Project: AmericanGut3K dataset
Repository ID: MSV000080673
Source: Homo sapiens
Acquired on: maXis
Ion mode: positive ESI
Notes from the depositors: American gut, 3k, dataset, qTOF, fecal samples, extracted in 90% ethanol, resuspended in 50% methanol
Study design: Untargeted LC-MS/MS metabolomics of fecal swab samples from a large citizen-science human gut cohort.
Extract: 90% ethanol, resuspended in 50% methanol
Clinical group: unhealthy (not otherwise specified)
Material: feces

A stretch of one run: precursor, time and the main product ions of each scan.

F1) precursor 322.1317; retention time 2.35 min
                MZ Relative intensity
-------------------------------------
           322.129                801
           320.139              10000
           320.069                476
           305.251                455
           281.122                498
           279.102                563
           278.200                498
           277.088                455
           263.139                346
           262.130                390
           251.069                455
           245.100                628
           243.842                563
           242.106                714
           234.950                476
           233.066                520
           222.083                693
           220.921                498
           207.052                411
           178.133                649
           172.924                346
           161.022                541
           145.088                649
           142.125                498
           141.099                563
           134.940                563
           131.024                541
            91.053                736

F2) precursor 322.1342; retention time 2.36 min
                MZ Relative intensity
-------------------------------------
           322.135               1032
           320.216                205
           320.139              10000
           319.133                512
           292.167                221
           279.019                213
           262.132                654
           246.106                244
           212.950                205
           187.028                276
           157.123                213
           127.050                205

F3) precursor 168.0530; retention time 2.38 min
                MZ Relative intensity
-------------------------------------
           168.055              10000
           159.032                381
           155.048                889
           149.023                333
           148.056                460
           140.032                349
           139.052               3142
           133.028                587
           132.979                270
           130.045                302
           126.044               1666
           117.033                333
           114.968                460
           105.911                254
           104.034                778
            99.046                270
            84.960                746

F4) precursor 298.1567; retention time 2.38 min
                MZ Relative intensity
-------------------------------------
           283.174              10000
           279.146                802
           271.169                226
           262.136                269
           252.169                219
           252.145                238
           251.147               1642
           239.147                313
           235.116                583
           211.142                232
           209.101                301
           209.085                338
           207.121                226
           201.096                201
           195.121                871
           191.094                996
           178.114                464
           177.109               3765
           175.095               1798
           170.081                201
           163.094                370
           147.066                714
           134.085                232
           133.084               4360
           132.076                201
           131.069               1786
           119.064                201
           103.074                677
           103.038               4937
            99.045                213
            90.064                326
            89.058               5664
            87.041                777

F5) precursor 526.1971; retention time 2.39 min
                MZ Relative intensity
-------------------------------------
           526.195              10000
           510.204                836
           509.195               1058
           508.181               2145
           498.196               2256
           490.184               1365
           471.037                780
           460.976               1142
           457.136               1365
           434.531                780
           416.951                696
           379.123               1588
           358.973                696
           351.203                864
           330.960                724
           317.094                724
           316.124                724
           281.134                864
           281.024                780
           272.067                807
           258.111               1086
           255.111               1086
           253.089                780
           246.056               1254
           243.051                752
           235.100                836
           233.078                752
           228.052                864
           222.089               1198
           203.118               1031
           197.037                947
           196.075                975
           173.933                891
           163.051               2117
           139.057                864
           121.044                807

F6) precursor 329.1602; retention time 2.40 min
                MZ Relative intensity
-------------------------------------
           327.338                351
           327.200                446
           319.046                365
           312.171                392
           312.136               1162
           311.132               4744
           285.006                622
           275.097                514
           265.125               6958
           247.064                324
           246.123                594
           235.116               1703
           235.077                338
           207.120                635
           197.129                338
           193.095                324
           192.101                432
           192.042                432
           191.091               1946
           191.017                473
           178.087                432
           177.112                324
           163.092                973
           148.065                486
           147.058               1162
           138.065                365
           133.082               1298
           131.065                378
           121.083                460
           119.067                892
           103.079                608
           103.038              10000
            99.045                432
            95.048                473
            87.043                351
            86.096                324

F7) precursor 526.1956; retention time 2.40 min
                MZ Relative intensity
-------------------------------------
           526.194              10000
           524.221               1057
           523.181                786
           508.194                906
           498.202               1541
           459.103               1088
           458.104                936
           442.191                997
           441.103                846
           413.433                876
           410.995               1238
           379.124               1873
           350.125                846
           342.083               1148
           326.022                967
           293.094               1481
           292.969                786
           278.003                936
           274.080                876
           260.071                755
           240.108               1631
           216.081                755
           204.077                755
           197.068               1148
           197.037                846
           196.067                846
           194.089               1481
           191.050                815
           187.054               1934
           181.012                755
           176.103               1510
           174.877                786
           146.023               1450
           120.077               3413
           116.072               1088
           105.107                997

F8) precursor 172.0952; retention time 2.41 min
                MZ Relative intensity
-------------------------------------
           172.096               2927
           167.950                592
           150.013                954
           149.938                625
           143.990                789
           126.091              10000
           122.041               1250
            84.960               1151

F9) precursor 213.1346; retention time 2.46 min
                MZ Relative intensity
-------------------------------------
           213.135              10000
           207.046                786
           205.076                423
           203.159                565
           198.140                403
           195.122                464
           195.075                565
           180.037                665
           179.066                423
           172.000                645
           168.080                464
           164.065                383
           162.006                706
           153.079                464
           149.056                443
           136.076                383
           125.983                363
           105.068                585
            85.027                645
            84.959                605

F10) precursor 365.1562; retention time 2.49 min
                MZ Relative intensity
-------------------------------------
           365.156              10000
           363.162               5591
           363.098                191
           305.160                681
           282.026                116
           277.095                213
           215.070                150
           214.031                120
           183.074                194
           177.042                116
           146.060                127
            84.078                120

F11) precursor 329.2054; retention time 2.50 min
                MZ Relative intensity
-------------------------------------
           329.206                349
           327.200               8115
           283.172                899
           239.146                510
           221.136                464
           178.113                455
           177.110               3503
           134.088               1024
           133.084               9458
           131.071                220
            90.062                822
            89.058              10000

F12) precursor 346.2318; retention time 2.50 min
                MZ Relative intensity
-------------------------------------
           344.227                577
           329.204                475
           328.203               2408
           327.200              10000
           283.174                342
           239.144                266
           221.137                437
           183.076                247
           178.115                271
           177.110               1709
           134.088                355
           133.084               4746
            90.062                343
            89.058               4644
